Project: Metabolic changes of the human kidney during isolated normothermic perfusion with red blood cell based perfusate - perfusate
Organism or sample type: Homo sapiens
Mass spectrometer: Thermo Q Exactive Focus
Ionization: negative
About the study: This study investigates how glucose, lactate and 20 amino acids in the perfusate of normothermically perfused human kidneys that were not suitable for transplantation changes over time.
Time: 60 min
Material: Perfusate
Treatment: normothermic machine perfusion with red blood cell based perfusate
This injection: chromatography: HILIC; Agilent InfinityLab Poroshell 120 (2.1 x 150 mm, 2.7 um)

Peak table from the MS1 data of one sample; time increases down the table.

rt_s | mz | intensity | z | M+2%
166 | 159.049 | 1.3e5 | - | -
166 | 113.061 | 6.0e4 | - | -
167 | 159.158 | 1.1e5 | - | -
167 | 216.961 | 3.2e4 | - | -
176 | 88.012 | 8.0e4 | - | -
177 | 151.061 | 1.2e5 | - | -
177 | 124.991 | 1.3e5 | - | -
177 | 230.990 | 6.2e4 | - | -
180 | 279.039 | 2.5e5 | - | -
182 | 281.036 | 8.7e4 | - | -
183 | 267.073 | 4.9e4 | - | -
184 | 280.042 | 2.9e4 | - | -
184 | 696.660 | 2.9e4 | - | -
186 | 161.109 | 4.8e4 | - | -
187 | 152.029 | 1.3e5 | 1 | -
188 | 122.033 | 3.1e4 | - | -
190 | 85.066 | 3.5e4 | - | -
190 | 236.096 | 3.3e4 | - | -
190 | 257.939 | 1.4e5 | - | -
190 | 152.023 | 3.5e4 | - | -
192 | 277.014 | 6.8e4 | - | -
192 | 222.010 | 6.1e4 | - | -
192 | 136.028 | 9.0e4 | - | -
192 | 226.004 | 4.5e4 | - | -
193 | 92.025 | 1.1e5 | - | -
193 | 945.003 | 3.7e4 | - | -
193 | 172.005 | 3.0e4 | - | -
194 | 187.003 | 6.7e4 | - | -
196 | 301.982 | 1.6e5 | - | -
196 | 250.976 | 1.2e5 | - | -
196 | 466.984 | 6.5e4 | - | -
196 | 357.981 | 5.6e4 | - | -
196 | 176.952 | 5.3e4 | - | -
196 | 463.988 | 5.2e4 | - | -
196 | 332.478 | 4.1e4 | - | -
196 | 694.665 | 3.5e4 | - | -
196 | 496.993 | 3.1e4 | - | -
196 | 312.908 | 1.3e5 | - | -
196 | 838.001 | 7.0e4 | - | -
196 | 279.011 | 6.8e4 | - | -
196 | 836.670 | 4.1e4 | - | -
196 | 196.973 | 3.0e4 | - | -
196 | 252.973 | 3.9e4 | - | -
197 | 837.336 | 5.1e4 | - | -
198 | 198.934 | 8.1e4 | - | -
198 | 222.080 | 6.4e4 | - | -
198 | 435.489 | 3.0e4 | - | -
198 | 127.026 | 7.3e4 | - | -
198 | 324.944 | 4.2e4 | - | -
198 | 305.160 | 3.7e4 | - | -
199 | 500.322 | 4.5e4 | - | -
199 | 695.331 | 4.0e4 | - | -
200 | 839.998 | 4.3e4 | - | -
201 | 355.984 | 8.8e4 | - | -
202 | 409.986 | 6.4e4 | - | -
202 | 136.899 | 3.9e4 | - | -
202 | 944.004 | 3.7e4 | - | -
202 | 490.489 | 3.7e4 | - | -
202 | 96.922 | 1.7e5 | - | -
202 | 197.958 | 1.1e5 | - | -
202 | 178.949 | 6.6e4 | - | -
202 | 838.999 | 3.6e4 | 3 | -
202 | 332.915 | 1.9e5 | - | -
202 | 251.945 | 1.2e5 | - | -
202 | 169.007 | 7.6e4 | - | -
202 | 319.241 | 4.1e4 | - | -
202 | 693.999 | 3.5e4 | - | -
203 | 330.481 | 1.2e5 | - | -
203 | 171.004 | 7.7e4 | - | -
203 | 275.935 | 3.0e4 | - | -
203 | 281.054 | 6.3e4 | - | -
203 | 259.936 | 5.0e4 | - | -
203 | 434.893 | 4.3e4 | - | -
203 | 353.987 | 4.1e4 | - | -
203 | 695.996 | 3.4e4 | - | -
203 | 693.333 | 2.9e4 | - | -
203 | 488.492 | 3.0e4 | - | -
204 | 356.982 | 8.8e4 | - | -
204 | 497.659 | 4.1e4 | - | -
204 | 517.990 | 4.1e4 | - | -
204 | 305.976 | 5.0e4 | - | -
204 | 383.484 | 3.1e4 | - | -
204 | 248.979 | 1.7e5 | - | -
204 | 258.921 | 6.9e4 | - | -
204 | 299.985 | 6.9e4 | - | -
204 | 358.980 | 4.4e4 | - | -
204 | 356.915 | 4.2e4 | - | -
204 | 427.654 | 3.4e4 | - | -
204 | 491.488 | 3.4e4 | - | -
204 | 172.958 | 3.3e4 | - | -
204 | 380.905 | 2.9e4 | - | -
205 | 462.989 | 1.8e5 | - | -
205 | 328.484 | 1.3e5 | - | -
205 | 354.985 | 9.5e4 | - | -
205 | 314.905 | 5.8e4 | - | -
205 | 96.988 | 4.7e4 | - | -
205 | 436.487 | 4.0e4 | - | -
205 | 489.491 | 3.8e4 | - | -
205 | 200.951 | 3.3e4 | - | -
205 | 408.987 | 3.0e4 | - | -
205 | 333.915 | 3.0e4 | - | -
205 | 199.970 | 2.2e5 | - | -
205 | 329.482 | 1.5e5 | - | -
205 | 303.979 | 1.1e5 | - | -
205 | 224.007 | 8.4e4 | - | -
205 | 327.485 | 7.7e4 | - | -
205 | 498.991 | 6.2e4 | - | -
205 | 515.992 | 5.0e4 | - | -
205 | 99.926 | 3.4e4 | - | -
205 | 158.049 | 3.1e4 | - | -
206 | 94.990 | 1.4e5 | - | -
206 | 110.917 | 1.2e5 | - | -
206 | 246.982 | 1.0e5 | - | -
206 | 498.325 | 5.9e4 | - | -
206 | 461.990 | 4.8e4 | - | -
206 | 464.986 | 1.3e5 | - | -
206 | 382.485 | 3.3e4 | - | -
206 | 276.931 | 1.1e5 | - | -
206 | 331.480 | 7.7e4 | - | -
206 | 836.004 | 6.6e4 | 1 | -
206 | 141.973 | 3.0e4 | - | -
206 | 835.338 | 2.9e4 | - | -
207 | 838.667 | 4.3e4 | - | -
207 | 696.661 | 3.3e4 | - | -
207 | 127.943 | 1.9e5 | - | -
207 | 91.967 | 1.5e5 | - | -
207 | 407.989 | 5.4e4 | - | -
207 | 499.656 | 5.3e4 | - | -
207 | 458.995 | 4.2e4 | - | -
207 | 693.334 | 3.3e4 | - | -
207 | 460.992 | 1.2e5 | - | -
207 | 234.931 | 4.8e4 | - | -
207 | 180.947 | 3.2e4 | - | -
208 | 980.669 | 2.9e4 | - | -
209 | 411.983 | 3.7e4 | - | -
209 | 980.003 | 3.1e4 | - | -
210 | 311.912 | 3.8e4 | - | -
210 | 313.908 | 3.7e4 | - | -
210 | 500.988 | 3.2e4 | - | -
210 | 278.938 | 5.2e4 | - | -
211 | 156.945 | 3.7e4 | - | -
212 | 199.954 | 5.0e4 | - | -
212 | 311.223 | 3.1e4 | - | -
213 | 331.918 | 1.0e5 | - | -
213 | 254.938 | 1.8e5 | - | -
213 | 200.931 | 1.1e5 | - | -
213 | 202.928 | 5.5e4 | - | -
215 | 329.922 | 1.0e5 | - | -
215 | 253.942 | 9.3e4 | - | -
215 | 209.934 | 5.2e4 | - | -
217 | 185.022 | 6.4e4 | - | -
217 | 202.961 | 4.4e4 | - | -
217 | 210.932 | 2.1e5 | - | -
218 | 168.832 | 1.0e5 | - | -
218 | 280.938 | 6.6e4 | - | -
219 | 221.970 | 6.0e4 | - | -
219 | 178.859 | 4.1e4 | - | -
219 | 177.860 | 4.0e4 | - | -
219 | 225.024 | 3.6e4 | - | -
219 | 241.002 | 3.0e4 | - | -
219 | 165.837 | 2.2e5 | - | -
219 | 163.840 | 2.2e5 | - | -
219 | 169.045 | 5.3e4 | - | -
219 | 174.861 | 3.6e4 | - | -
219 | 223.967 | 2.9e4 | - | -
220 | 180.860 | 6.2e4 | - | -
220 | 167.834 | 7.3e4 | - | -
221 | 233.061 | 4.1e4 | - | -
221 | 183.934 | 3.0e4 | - | -
222 | 167.028 | 2.2e5 | - | -
222 | 277.051 | 1.5e5 | - | -
222 | 217.048 | 3.1e4 | - | -
222 | 282.935 | 2.9e4 | - | -
222 | 186.002 | 1.0e5 | - | -
222 | 492.991 | 7.5e4 | - | -
222 | 259.022 | 6.0e4 | - | -
222 | 335.134 | 4.7e4 | - | -
222 | 322.045 | 1.1e5 | - | -
222 | 237.008 | 9.4e4 | - | -
222 | 149.025 | 5.5e4 | - | -
222 | 151.028 | 5.4e4 | - | -
223 | 222.968 | 2.5e5 | - | -
223 | 167.048 | 1.6e5 | - | -
223 | 184.005 | 1.6e5 | - | -
223 | 173.968 | 1.6e5 | - | -
223 | 207.023 | 9.4e4 | - | -
223 | 316.890 | 8.0e4 | - | -
223 | 286.925 | 6.5e4 | - | -
223 | 279.960 | 3.6e4 | - | -
223 | 221.053 | 3.1e4 | - | -
223 | 382.011 | 1.1e5 | - | -
223 | 239.005 | 8.7e4 | - | -
223 | 236.092 | 5.7e4 | - | -
223 | 270.798 | 4.7e4 | - | -
223 | 202.108 | 4.5e4 | - | -
223 | 252.016 | 3.3e4 | - | -
223 | 439.970 | 6.5e4 | - | -
223 | 143.003 | 3.8e4 | - | -
223 | 204.942 | 3.6e4 | - | -
224 | 152.884 | 1.7e5 | - | -
224 | 437.973 | 5.6e4 | - | -
224 | 267.124 | 3.8e4 | - | -
224 | 212.839 | 3.8e4 | - | -
224 | 380.014 | 1.6e5 | - | -
224 | 268.801 | 6.8e4 | - | -
224 | 288.922 | 6.5e4 | - | -
224 | 266.804 | 4.1e4 | - | -
224 | 131.035 | 1.8e5 | - | -
224 | 237.916 | 8.6e4 | - | -
224 | 239.913 | 5.9e4 | - | -
224 | 389.044 | 4.2e4 | - | -
225 | 161.935 | 1.6e5 | - | -
225 | 87.045 | 1.5e5 | - | -
225 | 115.921 | 3.1e4 | - | -
225 | 150.886 | 1.5e5 | - | -
225 | 279.057 | 4.9e4 | - | -
225 | 323.037 | 4.2e4 | - | -
226 | 333.040 | 2.1e5 | - | -
226 | 142.925 | 4.3e4 | - | -
226 | 201.983 | 7.1e4 | - | -
226 | 265.039 | 4.6e4 | - | -
227 | 297.064 | 5.2e4 | - | -
227 | 247.990 | 3.6e4 | - | -
227 | 335.037 | 1.8e5 | - | -
227 | 277.060 | 1.4e5 | - | -
227 | 337.034 | 6.4e4 | - | -
227 | 267.036 | 5.3e4 | - | -
228 | 151.028 | 4.7e4 | - | -
228 | 229.119 | 8.3e4 | - | -
229 | 516.018 | 1.8e5 | - | -
229 | 243.135 | 3.9e4 | - | -
229 | 157.027 | 3.2e4 | - | -
230 | 263.084 | 7.7e4 | - | -
230 | 134.047 | 3.3e4 | - | -
230 | 134.936 | 3.2e4 | - | -
231 | 210.842 | 7.6e4 | - | -
231 | 517.021 | 3.8e4 | - | -
231 | 162.934 | 3.9e4 | - | -
232 | 234.803 | 2.9e4 | - | -
232 | 510.982 | 5.1e4 | - | -
233 | 384.007 | 3.2e4 | - | -
234 | 228.993 | 4.6e4 | - | -
234 | 129.019 | 4.5e4 | - | -
235 | 157.036 | 5.1e4 | - | -
235 | 261.087 | 2.2e5 | - | -
235 | 174.023 | 3.8e4 | - | -
235 | 189.113 | 7.2e4 | - | -
236 | 299.061 | 3.6e4 | - | -
237 | 217.030 | 6.1e4 | - | -
237 | 226.996 | 1.3e5 | - | -
238 | 215.033 | 1.8e5 | - | -
238 | 241.102 | 3.6e4 | - | -
238 | 113.049 | 8.6e4 | - | -
239 | 172.073 | 5.8e4 | - | -
240 | 204.132 | 5.8e4 | - | -
240 | 239.105 | 1.1e5 | - | -
240 | 105.019 | 4.0e4 | - | -
240 | 154.881 | 5.9e4 | - | -
241 | 126.031 | 3.8e4 | - | -
241 | 236.799 | 3.0e4 | - | -
242 | 263.945 | 2.9e4 | - | -
242 | 211.977 | 5.4e4 | - | -
243 | 208.845 | 5.1e4 | - | -
244 | 160.061 | 3.8e4 | - | -
244 | 134.852 | 3.7e4 | - | -
244 | 259.820 | 3.3e4 | - | -
244 | 118.969 | 5.1e4 | - | -
244 | 261.822 | 4.2e4 | - | -
245 | 119.986 | 4.2e4 | - | -
245 | 181.072 | 5.9e4 | - | -
245 | 138.890 | 7.7e4 | - | -
246 | 117.056 | 2.1e5 | - | -
246 | 155.865 | 4.0e4 | - | -
248 | 200.041 | 3.5e4 | - | -
249 | 105.019 | 3.6e4 | - | -
251 | 201.035 | 1.5e5 | - | -
251 | 304.078 | 3.8e4 | - | -
251 | 121.944 | 1.7e5 | - | -
252 | 209.949 | 3.0e4 | - | -
253 | 214.022 | 5.2e4 | - | -
253 | 177.905 | 6.3e4 | - | -
253 | 105.019 | 3.6e4 | - | -
253 | 134.937 | 2.9e4 | - | -
253 | 153.868 | 6.1e4 | - | -
256 | 330.919 | 1.9e5 | 1 | -
256 | 329.922 | 4.4e4 | - | -
257 | 157.976 | 6.7e4 | - | -
257 | 332.916 | 7.8e4 | 1 | -
257 | 174.887 | 3.8e4 | - | -
258 | 148.970 | 2.9e4 | - | -
259 | 193.854 | 7.6e4 | - | -
259 | 186.077 | 4.6e4 | - | -
261 | 178.051 | 1.7e5 | - | -
261 | 407.033 | 5.0e4 | - | -
263 | 179.902 | 4.2e4 | - | -
263 | 123.056 | 2.2e5 | - | -
263 | 189.861 | 2.5e5 | - | -
263 | 191.858 | 1.8e5 | - | -
264 | 226.057 | 8.7e4 | - | -
264 | 243.062 | 5.1e4 | - | -
264 | 276.931 | 3.2e4 | - | -
268 | 221.067 | 3.5e4 | - | -
269 | 81.046 | 5.9e4 | - | -
269 | 204.924 | 2.9e4 | - | -
270 | 214.047 | 4.2e4 | - | -
271 | 357.938 | 3.3e4 | - | -
272 | 239.092 | 5.6e4 | - | -
275 | 127.001 | 1.3e5 | - | -
277 | 127.001 | 1.4e5 | - | -
278 | 254.015 | 3.5e4 | - | -
278 | 146.028 | 5.4e4 | - | -
281 | 94.981 | 2.5e5 | - | -
281 | 175.098 | 4.1e4 | - | -
284 | 323.058 | 3.4e4 | - | -
286 | 332.084 | 5.0e4 | - | -
288 | 163.061 | 6.1e4 | - | -
289 | 172.958 | 4.7e4 | - | -
292 | 147.005 | 4.4e4 | - | -
294 | 89.047 | 5.3e4 | - | -
294 | 99.006 | 4.5e4 | - | -
294 | 220.873 | 4.3e4 | - | -
295 | 223.020 | 3.0e4 | - | -
297 | 101.024 | 1.8e5 | - | -
297 | 267.073 | 7.9e4 | - | -
298 | 216.880 | 2.3e5 | - | -
298 | 210.088 | 1.4e5 | - | -
299 | 247.892 | 3.0e4 | - | -
300 | 89.002 | 6.6e4 | - | -
300 | 176.984 | 3.7e4 | - | -
300 | 218.876 | 1.3e5 | - | -
300 | 201.906 | 4.3e4 | - | -
301 | 89.047 | 6.5e4 | - | -
303 | 89.046 | 8.4e4 | - | -
304 | 137.072 | 5.0e4 | - | -
306 | 245.895 | 1.9e5 | - | -
306 | 115.040 | 1.3e5 | - | -
306 | 89.047 | 7.4e4 | - | -
306 | 89.001 | 1.0e5 | - | -
308 | 147.066 | 1.2e5 | - | -
309 | 183.934 | 5.5e4 | - | -
310 | 131.061 | 4.4e4 | - | -
311 | 89.047 | 1.1e5 | - | -
311 | 89.002 | 1.4e5 | - | -
312 | 89.046 | 1.4e5 | - | -
313 | 89.001 | 1.6e5 | - | -
314 | 192.078 | 5.2e4 | - | -
315 | 89.046 | 1.3e5 | - | -
315 | 92.034 | 3.6e4 | - | -
316 | 89.001 | 1.0e5 | - | -
316 | 186.975 | 3.6e4 | - | -
316 | 89.048 | 1.6e5 | - | -
318 | 89.048 | 9.5e4 | - | -
318 | 89.002 | 2.2e5 | - | -
318 | 105.019 | 4.9e4 | - | -
319 | 89.042 | 4.8e4 | - | -
319 | 89.007 | 4.1e4 | - | -
319 | 89.046 | 1.9e5 | - | -
320 | 158.956 | 9.8e4 | - | -
320 | 89.047 | 2.1e5 | - | -
320 | 84.009 | 2.5e5 | - | -
321 | 89.047 | 2.5e5 | - | -
321 | 92.034 | 3.3e4 | - | -
322 | 89.002 | 2.7e5 | - | -
323 | 164.091 | 5.6e4 | - | -
323 | 221.104 | 1.9e5 | - | -
323 | 114.024 | 5.2e4 | - | -
323 | 163.008 | 4.7e4 | - | -
323 | 346.944 | 4.6e4 | - | -
324 | 89.001 | 2.7e5 | - | -
324 | 216.854 | 1.1e5 | - | -
324 | 194.994 | 3.2e4 | - | -
324 | 188.949 | 1.6e5 | - | -
324 | 156.057 | 3.1e4 | - | -
324 | 231.049 | 2.9e4 | - | -
325 | 145.077 | 1.4e5 | - | -
325 | 135.045 | 4.7e4 | - | -
326 | 89.006 | 3.7e4 | - | -
327 | 175.124 | 8.3e4 | - | -
327 | 92.034 | 3.5e4 | - | -
327 | 213.004 | 9.3e4 | - | -
327 | 377.113 | 7.5e4 | - | -
328 | 89.046 | 8.2e4 | - | -
328 | 141.924 | 3.4e4 | - | -
328 | 224.104 | 3.3e4 | - | -
328 | 172.088 | 1.3e5 | 1 | -
328 | 228.045 | 3.2e4 | - | -
328 | 89.006 | 6.2e4 | - | -
328 | 276.135 | 4.9e4 | - | -
328 | 181.061 | 4.6e4 | - | -
329 | 125.001 | 1.4e5 | - | -
329 | 89.042 | 6.9e4 | - | -
329 | 151.042 | 4.4e4 | - | -
329 | 89.047 | 2.6e5 | - | -
329 | 71.014 | 3.5e4 | - | -
329 | 92.034 | 3.6e4 | - | -
329 | 162.914 | 3.1e4 | - | -
330 | 161.913 | 2.1e5 | - | -
330 | 205.053 | 5.4e4 | - | -
330 | 373.963 | 3.5e4 | - | -
330 | 199.998 | 3.2e4 | - | -
